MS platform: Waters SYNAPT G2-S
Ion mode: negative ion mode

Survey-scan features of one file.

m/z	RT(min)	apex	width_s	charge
263.058	10.30	2.9e2	7	-
577.207	10.30	2.7e2	14	-
214.859	10.30	1.5e2	9	-
669.455	10.31	6.6e2	4	-
253.002	10.31	1.7e2	53	-
419.257	10.31	1.5e2	13	-
140.939	10.33	1.8e3	57	-
191.950	10.33	5.0e2	12	-
437.215	10.33	4.3e2	8	-
141.923	10.33	3.4e2	21	-
114.933	10.33	2.5e2	31	-
862.600	10.33	2.4e2	14	1
180.955	10.33	2.0e2	21	-
170.939	10.33	1.8e2	39	-
205.966	10.35	1.3e3	36	-
587.163	10.35	8.4e2	25	-
136.891	10.35	6.1e2	12	-
197.950	10.35	4.5e2	19	-
120.057	10.35	2.6e2	12	-
589.163	10.35	2.2e2	9	-
248.962	10.35	2.1e2	7	-
158.047	10.35	1.9e2	39	-
572.293	10.35	1.8e2	10	-
192.982	10.35	1.4e2	10	-
238.814	10.35	1.3e2	6	-
180.957	10.37	2.9e2	9	-
147.068	10.37	2.5e2	12	-
184.950	10.37	2.1e2	10	-
525.192	10.38	1.2e3	27	-
197.949	10.38	4.6e2	33	-
453.395	10.38	3.3e2	7	-
593.180	10.38	2.7e2	10	-
244.977	10.38	2.3e2	12	-
661.165	10.38	1.6e2	15	-
610.148	10.38	1.5e2	24	-
625.113	10.38	1.2e2	10	-
338.759	10.38	1.2e2	9	-
437.221	10.40	5.0e2	11	-
381.168	10.40	2.7e2	8	-
369.148	10.40	1.8e2	15	-
377.244	10.40	1.6e2	26	-
194.973	10.40	1.5e2	7	-
167.938	10.40	1.5e2	15	-
120.020	10.40	1.4e2	18	-
327.126	10.42	3.9e2	13	-
228.979	10.42	2.5e2	22	-
401.000	10.42	1.5e2	14	-
283.110	10.43	6.4e2	9	-
384.192	10.43	3.9e2	11	-
588.164	10.43	3.3e2	21	-
527.194	10.43	2.1e2	18	-
344.157	10.43	1.7e2	9	-
110.934	10.43	1.2e2	15	-
379.266	10.46	1.9e2	18	-
349.004	10.46	1.9e2	13	-
246.994	10.46	1.4e2	14	-
207.994	10.46	1.3e2	10	-
144.043	10.46	1.2e2	13	-
391.229	10.48	2.8e2	22	-
457.091	10.48	2.7e2	7	-
529.066	10.48	2.4e2	11	-
776.557	10.48	2.0e2	13	-
218.012	10.48	2.0e2	22	-
511.214	10.48	1.8e2	23	-
157.053	10.48	1.4e2	15	-
657.339	10.50	5.0e2	5	1
385.162	10.50	3.5e2	11	-
201.860	10.50	2.4e2	10	-
269.046	10.50	2.3e2	3	-
100.926	10.50	1.4e2	10	-
183.950	10.51	7.6e2	42	-
423.190	10.51	6.7e2	10	1
125.928	10.51	5.0e2	80	-
248.105	10.51	3.5e2	11	-
838.587	10.51	2.2e2	23	-
148.051	10.51	2.0e2	17	-
862.594	10.51	1.9e2	43	-
233.083	10.51	1.5e2	5	-
124.051	10.51	1.5e2	37	-
129.975	10.51	1.3e2	10	-
263.133	10.51	1.3e2	19	-
205.087	10.53	3.1e2	9	-
251.131	10.53	2.5e2	24	-
222.842	10.53	2.2e2	6	-
135.895	10.53	2.0e2	12	-
144.057	10.53	1.2e2	10	-
489.244	10.55	7.4e2	15	-
109.933	10.55	6.3e2	16	-
155.036	10.55	2.2e2	12	-
184.948	10.55	2.2e2	13	-
369.302	10.57	5.2e2	4	-
321.040	10.57	2.0e2	9	-
529.071	10.57	1.9e2	11	-
239.835	10.57	1.7e2	10	-
434.240	10.57	1.5e2	11	-
588.167	10.58	2.9e2	11	-
557.007	10.58	2.3e2	18	-
254.959	10.58	1.5e2	9	-
341.178	10.58	1.3e2	8	-
595.287	10.60	2.7e2	18	-
864.613	10.60	2.2e2	20	-
526.197	10.62	2.9e2	21	-
409.235	10.62	1.8e2	15	-
180.040	10.62	1.5e2	14	-
908.509	10.62	1.4e2	11	-
409.204	10.65	1.3e3	5	-
381.195	10.65	1.2e3	5	-
283.264	10.65	1.1e3	5	-
409.310	10.65	1.1e3	4	-
351.251	10.65	3.6e2	6	-
153.019	10.65	3.2e2	44	-
194.904	10.65	2.6e2	11	-
293.176	10.65	2.4e2	8	-
228.982	10.65	1.5e2	19	-
178.051	10.65	1.4e2	21	-
837.586	10.66	6.7e2	23	-
353.143	10.66	3.9e2	13	-
208.988	10.68	2.0e2	27	-
159.067	10.68	1.4e2	9	-
568.331	10.70	1.6e2	7	-
572.289	10.70	1.3e2	8	-
349.003	10.71	2.2e2	16	-
695.554	10.71	1.7e2	15	-
207.995	10.71	1.6e2	5	-
225.053	10.71	1.5e2	13	-
199.007	10.71	1.1e2	6	-
467.283	10.73	4.3e2	7	-
117.021	10.73	1.3e2	11	-
836.581	10.75	1.1e3	45	-
157.051	10.75	1.9e2	9	-
244.976	10.75	1.8e2	5	-
311.167	10.77	3.2e2	16	-
248.973	10.77	2.0e2	22	-
206.898	10.77	1.4e2	12	-
377.247	10.78	2.0e2	10	-
166.955	10.78	1.9e2	13	-
277.148	10.78	1.9e2	21	-
124.944	10.80	3.4e2	21	-
255.232	10.80	1.8e2	20	-
309.101	10.83	8.2e2	13	1
371.164	10.83	4.7e2	13	-
341.141	10.83	3.3e2	17	-
527.271	10.83	3.0e2	19	-
433.061	10.83	2.2e2	9	-
379.217	10.83	1.8e2	16	-
201.859	10.83	1.8e2	10	-
194.974	10.83	1.5e2	17	-
333.135	10.85	1.5e3	9	1
350.126	10.85	4.0e2	8	-
365.072	10.85	4.0e2	8	-
356.162	10.85	3.2e2	22	-
341.145	10.85	2.7e2	15	-
667.516	10.85	2.6e2	12	1
198.945	10.85	2.4e2	17	-
228.980	10.85	2.1e2	20	-
323.104	10.85	1.6e2	8	-
295.137	10.85	1.6e2	10	-
437.208	10.86	5.6e2	12	-
371.160	10.86	5.3e2	10	-
405.065	10.86	5.3e2	6	1
437.221	10.86	4.7e2	23	-
387.138	10.86	2.6e2	8	-
421.039	10.86	2.4e2	10	-
349.108	10.86	2.4e2	8	-
228.978	10.86	2.2e2	11	-
437.203	10.88	3.6e2	5	-
244.975	10.88	2.7e2	8	-
207.992	10.88	2.0e2	6	-
449.033	10.88	1.9e2	7	-
865.623	10.88	1.7e2	9	-
151.932	10.88	1.2e2	7	-
353.200	10.90	2.6e2	7	-
114.934	10.90	2.1e2	4	-
344.157	10.90	2.1e2	7	-
211.965	10.90	2.0e2	18	-
196.985	10.90	1.4e2	8	-
283.137	10.91	4.0e2	14	-
196.965	10.91	2.1e2	8	-
135.895	10.91	1.9e2	9	-
260.987	10.91	1.5e2	10	-
557.008	10.91	1.4e2	21	-
571.290	10.95	4.4e2	12	-
527.267	10.95	3.0e2	12	-
218.998	10.95	2.5e2	19	-
173.998	10.95	1.9e2	10	-
180.973	10.97	2.2e2	14	-
214.964	10.97	1.5e2	28	-
383.190	10.98	6.2e2	14	-
307.159	10.98	3.9e2	9	-
510.223	10.98	1.7e2	6	-
194.973	10.98	1.6e2	28	-
193.955	10.98	1.1e2	9	-
246.994	10.98	1.1e2	9	-
417.240	11.01	1.7e2	7	-
260.989	11.01	1.4e2	12	-
397.225	11.01	1.2e2	9	-
238.836	11.03	1.7e2	12	-
489.233	11.03	1.2e2	6	-
109.040	11.05	1.3e2	5	-
124.051	11.06	2.5e2	19	-
224.962	11.06	2.0e2	16	-
193.088	11.06	1.4e2	16	-
129.975	11.06	1.4e2	14	-
347.153	11.06	1.3e2	10	-
421.224	11.06	1.3e2	16	-
325.186	11.08	4.2e2	9	-
248.962	11.08	3.2e2	21	-
339.201	11.08	2.1e2	13	-
409.239	11.08	1.8e2	16	-
296.968	11.08	1.2e2	14	-
191.020	11.08	1.1e2	15	-
168.989	11.10	4.2e2	5	-
179.034	11.10	2.4e2	12	-
438.953	11.10	1.9e2	14	-
381.174	11.11	3.2e2	17	1
208.991	11.11	1.9e2	10	-
195.037	11.11	1.6e2	8	-
377.163	11.13	6.0e2	10	-
415.224	11.13	1.5e2	17	-
332.198	11.13	1.3e2	11	-
180.957	11.13	1.2e2	9	-
545.316	11.15	3.1e2	7	-
409.098	11.15	1.9e2	7	-
215.003	11.15	1.5e2	9	-
218.987	11.17	3.1e2	10	-
377.243	11.17	2.1e2	20	-
198.947	11.19	1.7e2	8	-
353.035	11.19	1.4e2	10	-
214.965	11.19	1.2e2	6	-
183.009	11.21	2.1e2	11	-
572.296	11.21	1.9e2	6	-
159.068	11.21	1.8e2	24	-
180.972	11.21	1.2e2	14	-
467.411	11.23	2.1e2	8	-
454.954	11.23	1.2e2	17	-
369.175	11.25	1.8e2	20	-
254.958	11.25	1.8e2	18	-
230.996	11.26	3.4e2	5	-
595.288	11.26	2.6e2	21	-
110.035	11.26	1.1e2	11	-
179.951	11.28	1.7e2	31	-
200.497	11.30	3.6e2	20	-
145.051	11.30	3.4e2	21	-
529.068	11.30	2.5e2	10	-
120.020	11.30	1.6e2	23	-
571.289	11.31	2.7e2	13	-
269.045	11.31	1.2e2	6	-
153.018	11.33	1.5e2	37	-
309.153	11.35	3.9e2	15	-
260.996	11.35	1.8e2	11	-
122.035	11.35	1.6e2	48	-
206.967	11.35	1.3e2	20	-
260.985	11.35	1.3e2	11	-
438.958	11.38	3.4e2	24	-
248.961	11.38	3.3e2	20	-
409.237	11.38	2.0e2	14	-
459.214	11.38	1.8e2	11	-
421.190	11.39	3.3e2	13	-
173.997	11.39	2.5e2	12	-
209.029	11.39	1.8e2	22	-
837.579	11.41	2.5e2	3	-
157.051	11.41	2.3e2	15	-
117.928	11.41	2.3e2	17	-
193.087	11.41	1.6e2	8	-
151.931	11.41	1.6e2	8	-
316.947	11.41	1.5e2	14	-
381.116	11.41	1.3e2	10	-
365.141	11.43	7.2e2	14	-
183.949	11.43	3.7e2	12	-
337.208	11.43	2.7e2	18	-
415.228	11.43	2.2e2	13	-
403.168	11.43	2.0e2	15	-
209.079	11.43	1.6e2	34	-
391.222	11.45	3.7e2	6	-
335.025	11.45	2.2e2	10	-
179.035	11.46	2.7e2	19	-
204.980	11.46	1.7e2	14	-
166.955	11.46	1.6e2	41	-
264.935	11.46	1.6e2	18	-
639.486	11.46	1.3e2	7	-
165.979	11.46	1.3e2	11	-
147.067	11.48	3.1e2	7	-
224.961	11.48	1.9e2	7	-
509.222	11.48	1.6e2	18	-
260.989	11.48	1.6e2	8	-
214.964	11.48	1.5e2	24	-
547.018	11.48	1.4e2	10	-
259.995	11.50	4.0e2	10	-
180.972	11.50	3.2e2	16	-
333.136	11.50	1.6e2	29	-
114.933	11.50	1.6e2	11	-
171.957	11.51	2.0e2	10	-
286.988	11.51	2.0e2	11	-
141.939	11.51	1.6e2	30	-
207.982	11.51	1.3e2	13	-
194.973	11.51	1.2e2	9	-
411.220	11.53	6.6e2	5	-
527.241	11.53	2.8e2	8	-
391.176	11.53	1.8e2	8	-
438.979	11.53	1.7e2	9	-
465.306	11.53	1.6e2	17	-
274.986	11.53	1.2e2	7	-
204.032	11.53	1.2e2	8	-
489.214	11.56	1.2e3	9	1
323.189	11.56	9.4e2	10	1
193.087	11.56	2.6e2	32	-
521.153	11.56	2.5e2	10	-
681.528	11.56	2.3e2	8	-
306.920	11.56	1.5e2	15	-
186.113	11.56	1.4e2	26	-
589.139	11.56	1.2e2	7	-
389.160	11.58	4.1e2	12	-
543.215	11.58	2.3e2	9	-
163.062	11.58	1.2e2	7	-
505.189	11.59	3.6e2	9	-
381.232	11.59	1.9e2	7	-
513.113	11.59	1.4e2	6	-
307.160	11.59	1.3e2	11	-
361.166	11.61	1.1e3	9	1
399.192	11.61	3.6e2	8	-
187.007	11.61	2.0e2	31	-
351.138	11.61	1.4e2	9	-
340.202	11.61	1.2e2	18	-
441.252	11.63	1.9e3	9	1
378.156	11.63	2.6e2	5	-
399.198	11.63	1.6e2	12	-
224.965	11.63	1.6e2	4	-
369.174	11.63	1.2e2	12	-
377.141	11.65	2.8e2	11	-
296.177	11.65	2.7e2	7	-
454.950	11.65	1.8e2	11	-
481.295	11.65	1.7e2	8	-
245.015	11.65	1.5e2	11	-
393.101	11.65	1.3e2	7	-
230.998	11.65	1.2e2	7	-
279.161	11.66	2.8e2	9	-
415.168	11.66	2.5e2	10	-
244.976	11.66	1.8e2	27	-
485.279	11.68	1.1e3	10	1
129.976	11.68	2.6e2	15	-
195.038	11.68	1.6e2	42	-
467.410	11.68	1.6e2	7	-
322.047	11.68	1.3e2	23	-
465.302	11.70	3.2e2	11	-
158.047	11.70	2.0e2	12	-
416.883	11.70	1.1e2	9	-
214.965	11.71	1.9e2	8	-
597.299	11.71	1.5e2	8	-
836.584	11.74	4.3e2	7	-
134.035	11.74	3.3e2	32	-
314.167	11.74	2.4e2	23	-
264.935	11.74	1.4e2	8	-
411.348	11.76	3.3e2	6	-
368.219	11.76	2.7e2	5	-
573.330	11.76	2.6e2	12	-
213.015	11.76	2.3e2	7	-
255.233	11.76	2.3e2	14	-
209.028	11.76	1.8e2	20	-
121.051	11.76	1.2e2	13	-
379.156	11.78	1.2e3	20	1
529.305	11.78	8.6e2	9	1
617.358	11.78	2.7e2	4	-
224.963	11.78	2.5e2	8	-
599.319	11.78	1.9e2	37	-
281.977	11.78	1.6e2	11	-
157.052	11.79	2.1e2	33	-
573.337	11.79	1.2e2	12	-
367.217	11.81	7.2e2	11	-
160.016	11.81	1.9e2	5	-
301.156	11.81	1.9e2	13	-
193.966	11.81	1.2e2	6	-
640.622	11.83	2.2e2	8	-
270.931	11.83	1.9e2	35	-
179.950	11.83	1.7e2	41	-
143.035	11.83	1.4e2	7	-
377.243	11.83	1.3e2	13	-
248.961	11.85	4.1e2	14	-
483.272	11.85	3.2e2	17	-
209.079	11.85	2.5e2	15	-
228.980	11.85	1.9e2	18	-
213.976	11.85	1.7e2	13	-
423.182	11.85	1.4e2	12	-
183.011	11.86	5.0e2	16	-
214.967	11.86	1.9e2	22	-
159.067	11.86	1.2e2	9	-
201.990	11.86	1.2e2	12	-
395.130	11.88	3.3e2	14	-
417.183	11.88	3.3e2	16	-
433.156	11.88	2.2e2	18	-
310.177	11.88	2.2e2	12	-
168.002	11.90	3.5e2	7	-
438.978	11.90	1.6e2	22	-
396.134	11.90	1.5e2	8	-
313.166	11.93	1.2e3	20	-
417.240	11.93	3.9e2	21	-
124.050	11.93	1.5e2	11	-
411.092	11.93	1.5e2	8	-
451.091	11.93	1.4e2	10	-
391.225	11.94	8.4e2	52	-
207.994	11.94	4.0e2	6	-
